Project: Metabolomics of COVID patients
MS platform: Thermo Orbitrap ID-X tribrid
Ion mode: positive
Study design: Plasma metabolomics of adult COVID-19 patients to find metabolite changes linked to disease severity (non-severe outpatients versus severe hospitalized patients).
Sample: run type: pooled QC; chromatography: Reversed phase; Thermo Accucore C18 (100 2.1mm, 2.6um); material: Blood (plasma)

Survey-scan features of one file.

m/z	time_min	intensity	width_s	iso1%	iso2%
120.9432	0.03	1.1e6	5	-	-
90.9480	0.04	1.6e6	4	-	-
88.9528	0.05	3.3e5	15	-	-
146.9376	0.07	7.4e5	6	-	-
98.9558	0.07	4.3e5	2	-	-
79.0215	0.07	3.7e5	3	-	-
102.9705	0.10	1.2e6	3	-	-
122.9386	0.11	4.2e5	7	-	-
107.0494	0.12	5.8e5	5	-	-
116.9664	0.14	1.4e6	2	-	-
74.9530	0.15	4.8e5	10	-	-
78.9489	0.17	1.7e5	6	-	-
107.0494	0.19	5.7e5	2	-	-
74.0967	0.19	3.9e5	4	-	-
148.9758	0.23	5.1e5	4	-	-
90.9479	0.24	1.8e6	10	-	-
116.9664	0.24	1.5e6	13	-	-
102.9705	0.24	1.4e6	11	-	-
120.9432	0.24	1.1e6	8	-	-
98.9558	0.24	4.6e5	6	-	-
76.9534	0.24	4.2e5	5	-	-
177.9562	0.24	3.9e5	39	-	-
122.9386	0.26	4.5e5	6	-	-
90.9480	0.29	1.7e6	3	-	-
117.9458	0.29	3.5e5	15	-	-
107.0493	0.30	5.9e5	2	-	-
98.9558	0.30	4.5e5	6	-	-
166.9485	0.30	1.6e5	6	-	-
74.9530	0.31	4.4e5	2	-	-
74.0967	0.32	3.6e5	6	-	-
144.9612	0.32	2.8e5	19	-	-
89.9401	0.33	1.4e6	3	-	-
149.9610	0.33	6.2e5	3	-	-
107.0493	0.33	5.6e5	5	-	-
148.9758	0.35	4.9e5	13	-	-
116.9664	0.36	1.4e6	3	-	-
76.9534	0.38	4.4e5	10	-	-
74.9530	0.38	4.2e5	4	-	-
79.0215	0.38	4.1e5	10	-	-
88.9527	0.38	2.9e5	2	-	-
149.9610	0.38	6.2e5	3	-	-
120.9431	0.39	1.0e6	7	-	-
98.9558	0.40	4.5e5	4	-	-
116.9664	0.41	1.5e6	7	-	-
72.9374	0.43	9.7e5	4	-	-
149.9611	0.43	6.0e5	4	-	-
98.9558	0.43	4.2e5	4	-	-
102.9705	0.45	1.4e6	5	1	-
78.9489	0.45	2.0e5	13	-	-
84.9611	0.48	1.7e5	11	-	-
149.9610	0.51	6.6e5	15	-	-
75.9456	0.51	1.7e5	16	-	-
166.9486	0.51	1.6e5	12	-	-
89.9401	0.53	1.6e6	5	-	-
91.0544	0.53	1.9e5	15	-	-
120.9431	0.53	1.1e6	6	-	-
74.9530	0.53	4.2e5	4	-	-
116.9664	0.54	1.6e6	7	-	-
98.9558	0.55	4.5e5	11	-	-
122.9386	0.58	4.7e5	11	-	-
114.9710	0.58	1.6e5	7	-	-
76.9534	0.59	4.6e5	12	-	-
74.9530	0.59	4.0e5	3	-	-
88.0759	0.60	3.8e5	9	-	-
102.9705	0.61	1.5e6	15	-	-
171.1493	0.61	5.7e5	20	-	-
122.9386	0.62	3.9e5	3	-	-
144.9611	0.62	2.7e5	2	-	-
79.0215	0.66	3.9e5	7	-	-
116.9664	0.67	1.4e6	5	-	-
98.9558	0.67	4.4e5	5	-	-
74.9530	0.67	3.8e5	4	-	-
144.9612	0.67	2.6e5	4	-	-
126.9506	0.67	2.1e5	3	-	-
117.9458	0.68	1.1e6	3	-	-
120.9432	0.68	9.8e5	6	-	-
88.9528	0.68	5.2e5	12	-	-
74.0967	0.69	3.8e5	24	-	-
238.8981	0.71	2.5e5	4	-	-
146.1653	0.71	2.4e5	5	-	-
184.8851	0.71	2.3e5	3	-	-
186.9181	0.71	2.2e5	4	-	-
204.9286	0.71	2.1e5	4	-	-
99.9354	0.72	1.9e6	3	-	-
145.9407	0.72	7.0e5	5	-	-
221.9310	0.72	2.9e5	4	-	-
135.9564	0.72	1.8e5	3	-	-
240.9312	0.72	1.7e5	3	-	-
229.8933	0.73	1.5e6	3	-	-
144.9922	0.73	1.1e6	3	-	-
133.9992	0.73	8.0e5	4	-	-
247.8929	0.73	7.0e5	4	-	-
231.9263	0.73	6.1e5	3	-	-
275.8879	0.73	5.7e5	4	-	-
120.9810	0.73	5.7e5	5	-	-
249.9259	0.73	4.8e5	4	-	-
106.9634	0.73	3.9e5	4	-	-
174.9916	0.73	3.6e5	5	-	-
219.8980	0.73	3.4e5	3	-	-
129.0147	0.73	3.4e5	4	-	-
92.9499	0.73	3.3e5	4	-	-
177.0072	0.73	2.9e5	4	-	-
231.9154	0.73	2.6e5	3	-	-
258.9727	0.73	1.7e5	3	-	-
242.9950	0.73	1.6e5	2	-	-
106.0043	0.74	1.5e6	4	8	-
218.9839	0.74	1.4e6	3	24	28
69.9832	0.74	1.4e6	4	-	-
72.9374	0.74	1.3e6	3	-	-
115.9886	0.74	1.2e6	4	10	-
146.9376	0.74	1.2e6	37	-	-
232.9233	0.74	9.0e5	3	25	10
74.9530	0.74	7.5e5	5	-	-
199.9411	0.74	6.8e5	3	13	-
217.9517	0.74	6.4e5	3	15	-
182.9627	0.74	5.5e5	3	-	-
101.0086	0.74	5.3e5	4	-	-
248.9008	0.74	4.9e5	3	-	-
234.9615	0.74	3.9e5	3	-	-
151.0089	0.74	3.8e5	3	17	15
134.9582	0.74	3.7e5	4	-	-
247.9039	0.74	3.5e5	3	-	-
218.9108	0.74	3.1e5	3	-	-
176.9709	0.74	2.4e5	5	-	-
331.8457	0.74	1.7e5	3	-	-
360.8483	0.74	1.6e5	3	-	-
232.9284	0.75	1.2e6	4	3	7
344.8758	0.75	8.3e5	4	-	-
328.8984	0.75	6.7e5	4	-	-
312.9210	0.75	2.2e5	4	20	-
458.8562	0.75	2.0e5	2	-	-
362.8864	0.75	1.7e5	4	-	-
147.1129	0.76	1.0e6	5	-	-
116.0708	0.76	4.9e5	4	-	-
130.0864	0.76	4.8e5	5	-	-
346.9088	0.76	1.7e5	4	-	-
185.1149	0.76	1.7e5	6	-	-
282.9054	0.77	1.1e6	4	-	-
266.9278	0.77	8.0e5	4	-	-
250.9502	0.77	2.1e5	3	28	-
318.9377	0.77	1.9e5	3	-	-
396.8857	0.77	1.6e5	3	-	-
152.9472	0.78	7.9e5	4	-	-
334.9152	0.78	6.5e5	4	10	13
350.8926	0.78	6.0e5	4	-	-
402.9025	0.78	4.7e5	3	11	16
418.8799	0.78	4.3e5	3	-	-
486.8670	0.78	2.6e5	4	-	-
470.8900	0.78	2.2e5	3	-	-
356.9094	0.79	1.3e6	4	6	6
204.9572	0.79	1.1e6	4	11	12
301.1413	0.79	6.6e5	8	20	-
309.1254	0.79	2.0e5	11	20	-
424.8964	0.80	1.5e6	4	5	8
408.9193	0.80	9.3e5	4	18	12
340.9319	0.80	7.9e5	4	14	16
440.8706	0.80	7.6e5	4	-	-
492.8838	0.80	5.9e5	4	-	-
372.8832	0.80	5.4e5	4	-	-
320.8700	0.80	4.5e5	4	-	-
293.1515	0.80	3.4e5	11	16	-
476.9068	0.80	3.2e5	3	22	14
508.8581	0.80	3.1e5	4	-	-
560.8711	0.80	2.7e5	2	-	-
193.1312	0.80	2.3e5	13	-	-
236.0717	0.80	1.8e5	7	-	-
544.8943	0.80	1.6e5	3	-	-
456.8446	0.80	1.6e5	3	-	-
327.0517	0.80	1.6e5	10	-	-
102.9704	0.81	1.7e6	2	-	-
498.9011	0.81	1.4e6	3	8	-
106.9508	0.81	1.4e6	4	-	-
68.9824	0.81	1.1e6	2	-	-
310.9130	0.81	8.3e5	4	5	7
514.8752	0.81	7.4e5	3	-	-
394.8742	0.81	7.3e5	4	5	19
294.9391	0.81	7.1e5	4	-	-
190.9120	0.81	7.1e5	5	-	-
462.8616	0.81	6.0e5	3	-	-
566.8886	0.81	4.1e5	3	-	-
124.9227	0.81	3.3e5	5	-	-
326.8869	0.81	2.8e5	4	-	-
582.8625	0.81	2.2e5	3	-	-
530.8491	0.81	1.8e5	3	-	-
274.8735	0.82	3.5e5	5	-	-
346.8805	0.82	2.5e5	3	-	-
414.8676	0.82	2.3e5	4	-	-
352.8974	0.83	1.6e6	4	3	29
420.8849	0.83	1.4e6	3	-	-
436.8588	0.83	1.1e6	4	-	-
368.8714	0.83	1.1e6	7	-	-
488.8723	0.83	5.7e5	3	8	38
278.8933	0.83	5.5e5	5	-	-
422.8819	0.83	5.1e5	3	-	-
438.8560	0.83	4.0e5	4	-	-
452.8328	0.83	3.6e5	8	-	-
504.8463	0.83	3.5e5	4	-	-
294.8673	0.83	3.3e5	8	-	-
262.9157	0.83	2.4e5	5	-	-
255.9781	0.83	2.1e5	4	-	-
